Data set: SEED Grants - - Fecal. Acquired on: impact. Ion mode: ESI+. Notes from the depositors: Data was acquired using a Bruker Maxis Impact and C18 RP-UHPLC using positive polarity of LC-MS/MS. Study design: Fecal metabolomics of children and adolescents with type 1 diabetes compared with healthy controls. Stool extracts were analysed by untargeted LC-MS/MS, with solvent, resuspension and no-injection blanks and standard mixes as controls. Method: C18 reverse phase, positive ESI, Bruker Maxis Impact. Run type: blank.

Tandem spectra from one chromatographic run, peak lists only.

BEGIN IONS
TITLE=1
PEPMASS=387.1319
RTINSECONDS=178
175.027 3
193.037 4
195.032 9
213.042 40
214.046 3
231.053 100
232.056 8
249.064 88
250.068 6
387.131 4
END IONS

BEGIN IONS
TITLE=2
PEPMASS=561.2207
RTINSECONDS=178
213.043 12
231.053 43
232.057 4
249.064 73
250.067 7
267.074 2
387.132 100
388.135 19
389.137 4
405.142 5
END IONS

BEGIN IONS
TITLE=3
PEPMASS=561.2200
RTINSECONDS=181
213.043 14
231.053 48
232.057 5
249.064 94
250.068 7
337.103 6
387.132 100
388.135 17
389.141 4
405.143 5
END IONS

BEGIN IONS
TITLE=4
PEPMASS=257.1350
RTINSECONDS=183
105.033 35
131.002 20
159.077 22
199.064 43
215.060 31
217.074 100
233.066 40
234.951 36
235.084 63
257.135 58
END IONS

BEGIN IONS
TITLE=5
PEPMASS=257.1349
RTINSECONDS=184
107.085 19
199.063 59
203.058 24
215.025 24
215.058 34
217.074 100
233.070 62
234.951 41
235.084 65
257.133 43
END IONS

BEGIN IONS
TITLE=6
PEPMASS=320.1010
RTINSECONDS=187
98.975 100
116.986 32
158.995 30
159.079 42
167.070 85
177.006 24
181.048 24
187.074 35
219.101 21
249.111 39
END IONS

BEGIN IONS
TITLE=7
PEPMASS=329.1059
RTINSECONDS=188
98.975 100
116.986 39
149.059 31
158.996 32
159.080 21
167.070 66
177.006 22
181.050 65
187.074 28
249.111 40
END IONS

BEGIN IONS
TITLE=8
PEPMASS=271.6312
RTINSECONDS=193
145.016 27
161.064 60
163.027 73
181.038 46
183.077 27
189.042 41
207.054 100
233.069 69
249.117 49
251.078 96
END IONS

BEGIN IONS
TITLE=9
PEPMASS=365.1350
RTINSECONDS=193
151.036 16
167.069 100
181.049 21
229.074 18
247.083 40
257.074 20
275.077 34
349.164 35
363.140 36
363.174 34
END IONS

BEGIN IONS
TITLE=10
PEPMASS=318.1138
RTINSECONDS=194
98.975 86
149.058 100
151.038 65
159.080 47
167.069 68
225.079 76
243.089 81
247.084 60
249.111 71
285.098 59
END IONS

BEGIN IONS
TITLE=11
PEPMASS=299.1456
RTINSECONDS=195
95.049 12
181.049 31
211.069 19
217.075 14
229.074 40
231.092 20
247.083 73
275.081 10
297.164 100
299.145 49
END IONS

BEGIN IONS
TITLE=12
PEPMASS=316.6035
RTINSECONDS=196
98.975 44
105.033 34
110.975 24
116.985 21
128.986 23
149.059 100
159.080 32
167.069 48
187.074 33
249.111 58
END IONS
